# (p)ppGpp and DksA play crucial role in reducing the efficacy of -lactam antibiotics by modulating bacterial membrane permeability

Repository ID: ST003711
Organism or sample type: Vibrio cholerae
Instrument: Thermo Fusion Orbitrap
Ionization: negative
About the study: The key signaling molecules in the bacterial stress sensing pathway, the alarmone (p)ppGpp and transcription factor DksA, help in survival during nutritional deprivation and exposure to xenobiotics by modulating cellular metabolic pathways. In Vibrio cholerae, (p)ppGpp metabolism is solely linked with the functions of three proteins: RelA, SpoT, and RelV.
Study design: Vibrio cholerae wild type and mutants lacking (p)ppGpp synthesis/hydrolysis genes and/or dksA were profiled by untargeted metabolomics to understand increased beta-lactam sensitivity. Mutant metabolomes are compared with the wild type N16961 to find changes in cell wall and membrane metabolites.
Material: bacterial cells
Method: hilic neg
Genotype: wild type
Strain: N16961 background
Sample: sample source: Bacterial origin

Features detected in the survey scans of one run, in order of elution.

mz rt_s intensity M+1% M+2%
469.9207 299 4.7e3 - -
439.9787 299 4.6e3 - -
213.8798 301 7.5e3 - -
147.0298 301 6.2e3 - -
145.9495 301 5.3e3 - -
348.9254 301 5.2e3 - -
200.1737 301 5.0e3 - -
210.9315 301 4.9e3 - -
253.8269 301 4.8e3 - -
990.1062 302 8.1e3 - -
284.8954 302 7.6e3 - -
166.8331 302 6.5e3 - -
986.1115 302 6.2e3 - -
172.9579 302 6.1e3 - -
194.9058 302 6.1e3 - -
702.3605 302 5.4e3 - -
618.4454 302 5.3e3 - -
283.7862 302 4.8e3 - -
106.0409 304 2.5e4 - -
160.8436 304 9.9e3 - -
188.0460 304 9.4e3 - -
169.8767 304 8.6e3 - -
708.3520 304 7.7e3 - -
692.3782 304 7.3e3 - -
560.4867 304 6.1e3 - -
374.6870 304 6.1e3 - -
154.8686 304 6.0e3 - -
544.5128 304 5.3e3 - -
338.6890 304 5.0e3 - -
598.4779 304 4.8e3 - -
220.9711 306 2.8e4 - -
158.8466 306 1.1e4 - -
170.0238 306 7.7e3 - -
628.4278 306 7.4e3 - -
415.2203 306 6.9e3 - -
612.4546 306 6.8e3 - -
672.4111 306 6.4e3 - -
988.1092 306 6.3e3 - -
136.8629 306 5.9e3 - -
93.0344 306 5.7e3 - -
166.8605 306 5.5e3 - -
302.7463 306 5.3e3 - -
764.3138 306 5.0e3 - -
382.1389 308 1.3e4 - -
478.5650 308 7.2e3 - -
398.8464 308 5.9e3 - -
970.1373 308 5.5e3 - -
178.9429 310 7.2e3 - -
390.8150 310 6.1e3 - -
171.9468 310 6.0e3 - -
135.9023 310 5.3e3 - -
151.0610 310 4.6e3 - -
188.9717 311 1.1e4 - -
448.7940 311 9.9e3 - -
594.6623 311 6.8e3 - -
179.8418 311 5.9e3 - -
596.6593 311 5.6e3 - -
217.1194 313 2.9e4 - -
372.8641 313 2.5e4 - -
370.8668 313 2.5e4 - -
215.0674 313 2.4e4 - -
298.9315 313 2.2e4 - -
258.9783 313 1.9e4 - -
446.7966 313 1.5e4 - -
520.7294 313 1.4e4 - -
280.9603 313 1.3e4 - -
444.7994 313 1.3e4 - -
430.8226 313 1.2e4 - -
354.8927 313 1.2e4 - -
207.0275 313 8.9e3 - -
260.9756 313 8.7e3 - -
578.6880 313 8.2e3 - -
356.8900 313 7.3e3 - -
374.8614 313 7.2e3 - -
428.8250 313 7.1e3 - -
522.7268 313 7.0e3 - -
504.7553 313 6.5e3 - -
218.9598 313 6.1e3 - -
177.8447 313 6.0e3 - -
140.0237 313 5.2e3 - -
386.6663 313 5.1e3 - -
416.8474 313 5.1e3 - -
145.0505 315 4.5e4 - -
719.4875 315 2.9e4 - -
155.8655 315 2.3e4 - -
204.0336 315 2.1e4 - -
745.5031 315 1.2e4 - -
232.0052 315 1.0e4 - -
258.1461 315 7.3e3 - -
171.0298 315 6.4e3 - -
126.0559 315 5.7e3 - -
506.7524 315 5.2e3 - -
179.0115 315 4.8e3 - -
514.6735 317 2.7e4 36 -
241.9897 317 1.1e4 - -
246.0209 317 1.1e4 - -
227.1402 317 1.0e4 - -
311.0999 317 8.2e3 - -
209.0667 317 8.1e3 - -
856.9789 317 7.7e3 55 -
346.8069 317 5.5e3 - -
170.9111 317 5.4e3 - -
324.7598 317 4.6e3 - -
156.0666 317 4.5e3 - -
513.6655 319 2.3e4 46 -
221.9764 319 2.0e4 - -
143.9155 319 1.4e4 - -
314.7310 319 1.4e4 - -
316.7283 319 1.1e4 - -
206.0024 319 9.6e3 - -
247.0405 319 8.8e3 - -
223.9735 319 7.3e3 - -
375.0701 319 5.3e3 - -
159.9653 319 5.0e3 - -
232.9755 320 2.7e4 - -
201.8021 320 1.2e4 - -
312.7337 320 1.2e4 - -
388.6639 320 9.1e3 - -
298.7569 320 8.1e3 - -
310.9942 320 7.1e3 - -
348.8044 320 5.6e3 - -
448.6198 320 5.3e3 - -
522.6709 322 1.7e4 - -
299.0111 322 1.4e4 - -
857.4803 322 1.2e4 - -
372.9438 322 1.1e4 - -
244.0675 322 9.1e3 - -
328.1072 322 7.8e3 - -
654.2565 322 7.4e3 - -
446.6222 322 6.9e3 - -
219.8554 322 6.2e3 - -
193.8156 322 6.0e3 - -
221.8525 322 5.5e3 - -
171.0661 322 5.3e3 - -
113.0606 322 5.1e3 - -
678.4309 322 5.0e3 - -
173.0041 322 4.8e3 - -
486.6416 324 8.8e3 - -
228.9079 324 7.2e3 - -
316.8825 324 6.2e3 - -
190.9518 324 6.0e3 - -
231.9786 324 4.8e3 - -
495.6474 326 8.5e3 - -
261.9788 326 8.2e3 - -
227.0329 326 5.8e3 - -
295.0672 327 4.7e4 - -
958.5186 327 4.3e4 125 -
91.0035 327 2.4e4 - -
172.9622 327 1.8e4 - -
275.8454 327 9.2e3 - -
169.8769 327 9.2e3 - -
262.8689 327 9.0e3 - -
494.6397 327 6.9e3 - -
296.7598 327 5.8e3 - -
125.0242 327 4.6e3 - -
131.0348 329 4.0e4 - -
237.0916 329 3.8e4 - -
477.1728 329 2.5e4 - -
212.9808 329 1.9e4 - -
189.0880 329 1.0e4 - -
226.8922 329 9.1e3 - -
326.1458 331 3.2e4 - -
214.0488 331 1.7e4 - -
924.4868 331 1.6e4 85 -
218.0670 331 1.6e4 - -
190.0042 331 1.2e4 - -
220.0149 331 8.7e3 - -
200.0331 331 7.8e3 - -
258.9824 331 5.7e3 - -
198.0748 331 5.7e3 - -
128.0715 331 5.2e3 - -
239.0773 333 4.5e4 - -
225.0616 333 2.9e4 - -
359.1197 333 1.9e4 - -
296.1352 333 1.4e4 - -
314.8850 333 1.4e4 - -
240.9523 333 1.3e4 - -
304.8562 333 1.2e4 - -
282.8089 333 1.2e4 - -
280.8117 333 1.1e4 - -
219.0342 333 9.4e3 - -
328.9007 333 9.1e3 - -
168.9141 333 8.2e3 - -
326.1099 333 8.0e3 - -
206.8790 333 6.9e3 - -
364.8953 333 6.7e3 - -
313.0101 333 6.7e3 - -
216.9078 333 6.6e3 - -
284.8062 333 6.2e3 - -
410.9870 333 6.0e3 - -
367.1056 333 5.6e3 - -
85.0042 333 5.6e3 - -
412.8622 333 5.5e3 - -
90.0276 333 5.5e3 - -
205.0830 335 2.7e4 - -
253.9994 335 1.1e4 - -
306.8534 335 1.1e4 - -
356.7415 335 8.9e3 - -
224.1657 335 8.3e3 - -
278.0438 335 7.7e3 - -
224.9784 335 6.7e3 - -
260.9805 335 6.7e3 - -
362.8982 335 6.5e3 - -
380.7861 335 6.4e3 - -
340.7675 335 5.8e3 - -
378.7888 335 5.4e3 - -
358.7389 335 4.6e3 - -
165.0224 335 4.6e3 - -
159.0774 336 4.7e4 - -
254.9680 336 1.2e4 - -
338.9294 336 1.1e4 - -
230.9235 336 1.0e4 - -
324.9138 336 9.5e3 - -
337.0545 336 8.4e3 - -
203.0230 336 8.1e3 - -
402.8332 336 6.1e3 - -
322.9555 336 5.6e3 - -
163.0400 336 5.3e3 - -
388.8176 336 5.3e3 - -
354.7443 336 5.2e3 - -
344.1829 338 4.1e4 - -
115.0763 338 3.7e4 - -
203.0561 338 3.2e4 - -
170.0458 338 1.4e4 - -
187.0098 338 1.2e4 - -
352.9450 338 7.9e3 - -
238.9941 338 7.6e3 - -
212.0331 338 7.5e3 - -
346.8070 338 6.2e3 - -
220.9960 338 5.8e3 - -
185.0819 338 5.8e3 - -
378.2280 340 2.4e4 20 35
532.2627 340 2.3e4 - -
192.9586 340 2.0e4 - -
188.0564 340 1.9e4 - -
195.0510 340 1.3e4 - -
256.1556 340 8.8e3 - -
360.8228 340 8.6e3 - -
405.2469 340 7.0e3 - -
272.8744 340 6.6e3 - -
298.9110 340 5.9e3 - -
176.9809 340 5.3e3 - -
234.9759 342 3.3e4 - -
227.9368 342 2.6e4 - -
236.9713 342 1.6e4 - -
330.8356 342 1.6e4 - -
258.9003 342 1.1e4 - -
202.0263 342 7.6e3 - -
300.9646 342 6.5e3 - -
354.8782 342 6.0e3 - -
123.0086 342 5.9e3 - -
360.1779 342 5.7e3 - -
394.8959 342 5.6e3 - -
166.9953 342 5.5e3 - -
518.6982 342 5.5e3 - -
374.6869 342 4.9e3 - -
171.8742 342 4.8e3 - -
256.9029 343 3.5e4 - -
182.9701 343 2.2e4 - -
332.8329 343 1.2e4 - -
280.9473 343 1.1e4 - -
406.7650 343 1.1e4 - -
240.9290 343 9.9e3 - -
404.7680 343 7.5e3 - -
218.9469 343 7.3e3 - -
102.0276 343 5.3e3 - -
486.6413 343 5.2e3 - -
130.0508 343 4.9e3 - -
396.7340 343 4.8e3 - -
296.9188 345 1.0e4 - -
314.9803 345 8.5e3 - -
199.1340 345 8.2e3 - -
194.9556 345 5.6e3 - -
346.8460 345 5.6e3 - -
320.8043 345 5.5e3 - -
494.6539 345 5.4e3 - -
93.0092 345 5.3e3 - -
141.0556 347 3.6e4 - -
97.0657 347 2.9e4 - -
223.0015 347 1.5e4 - -
165.0406 347 1.4e4 - -
215.9368 347 1.1e4 - -
131.0712 347 1.0e4 - -
370.8515 347 7.2e3 - -
173.0818 347 6.8e3 - -
390.6612 347 6.7e3 - -
496.6512 347 6.4e3 - -
384.8671 347 6.3e3 - -
143.0210 347 5.8e3 - -
180.8400 347 5.2e3 - -
434.7552 347 5.0e3 - -
113.0606 347 5.0e3 - -
342.8800 347 5.0e3 - -
206.9469 347 4.9e3 - -
354.8201 347 4.8e3 - -
412.9573 347 4.7e3 - -
121.0392 347 4.7e3 - -
156.0301 349 2.9e4 - -
261.0552 349 2.8e4 - -
257.0780 349 2.2e4 - -
218.0064 349 1.8e4 - -
145.0505 349 1.5e4 - -
112.0402 349 6.8e3 - -
302.8615 349 6.7e3 - -
246.9002 349 6.5e3 - -
412.7082 349 6.2e3 - -
396.6767 349 6.0e3 - -
169.0869 349 5.3e3 - -
462.5965 349 5.1e3 - -
364.8684 349 4.7e3 - -
191.0673 351 4.6e4 - -
134.9432 351 3.0e4 - -
259.1301 351 2.1e4 - -
244.9028 351 1.6e4 - -
118.9693 351 1.4e4 - -
344.7913 351 1.2e4 - -
169.8771 351 1.1e4 - -
238.8011 351 9.5e3 - -
442.7686 351 7.6e3 - -
264.8429 351 7.5e3 - -
159.1025 351 7.4e3 - -
394.7653 351 6.6e3 - -
472.6066 351 6.3e3 - -
248.8114 351 6.2e3 - -
436.7525 351 6.1e3 - -
344.8486 351 5.9e3 - -
470.6093 351 5.6e3 - -
418.7240 351 5.3e3 - -
330.8148 351 4.8e3 - -
116.9723 352 4.4e4 - -
203.0561 352 1.3e4 - -
322.7440 352 1.2e4 - -
286.8900 352 1.1e4 - -
346.1621 352 1.0e4 - -
320.7469 352 9.2e3 - -
218.0671 352 7.1e3 - -
372.6897 352 6.6e3 - -
254.8848 352 6.1e3 - -
398.6740 352 5.9e3 - -
320.8328 352 5.6e3 - -
222.8271 352 5.6e3 - -
454.6352 352 5.3e3 - -
270.9161 352 5.1e3 - -
368.8931 352 5.0e3 - -
324.7415 352 5.0e3 - -
340.7728 352 5.0e3 - -
322.8015 352 5.0e3 - -
124.0014 352 4.9e3 - -
230.8402 352 4.8e3 - -
478.6801 352 4.8e3 - -
354.8593 352 4.7e3 - -
468.6980 352 4.6e3 - -
576.6574 352 4.5e3 - -
784.1505 354 3.8e4 38 -
316.1516 354 2.8e4 - -
270.8588 354 1.4e4 - -
268.9474 354 1.0e4 - -
318.8354 354 9.8e3 - -
240.7982 354 9.5e3 - -
155.0462 354 8.7e3 - -
338.7755 354 7.9e3 - -
352.8618 354 6.2e3 - -
392.8804 354 6.2e3 - -
158.0821 354 6.1e3 - -
159.9922 354 5.9e3 - -
151.0611 354 5.2e3 - -
178.8410 354 5.0e3 - -
278.9293 354 5.0e3 - -
205.0830 356 2.0e4 - -
189.0880 356 1.1e4 - -
404.0577 356 9.2e3 - -
159.0774 358 4.3e4 - -
174.0407 358 2.3e4 - -
288.0727 358 2.0e4 - -
333.8644 358 1.8e4 - -
132.9949 358 1.5e4 - -
382.5505 358 1.3e4 - -
332.1465 358 1.0e4 - -
669.9535 358 8.3e3 - -
304.9919 358 5.2e3 - -
180.0877 358 4.8e3 - -
781.0303 359 4.4e4 - -
352.9970 359 3.5e4 - -
739.0301 359 3.0e4 - -
146.0251 359 2.8e4 - -
591.9764 359 2.7e4 - -
576.0021 359 2.5e4 - -
716.0520 359 2.4e4 - -
723.0556 359 2.2e4 - -
228.0489 359 2.1e4 - -
72.9929 359 2.0e4 - -
354.9940 359 2.0e4 - -
500.0902 359 1.9e4 - -
230.0074 359 1.5e4 - -
132.9966 359 1.3e4 - -
356.9928 359 1.2e4 - -
818.9862 359 1.1e4 - -
776.9856 359 1.0e4 - -
337.0633 359 9.5e3 - -
234.0620 359 9.2e3 - -
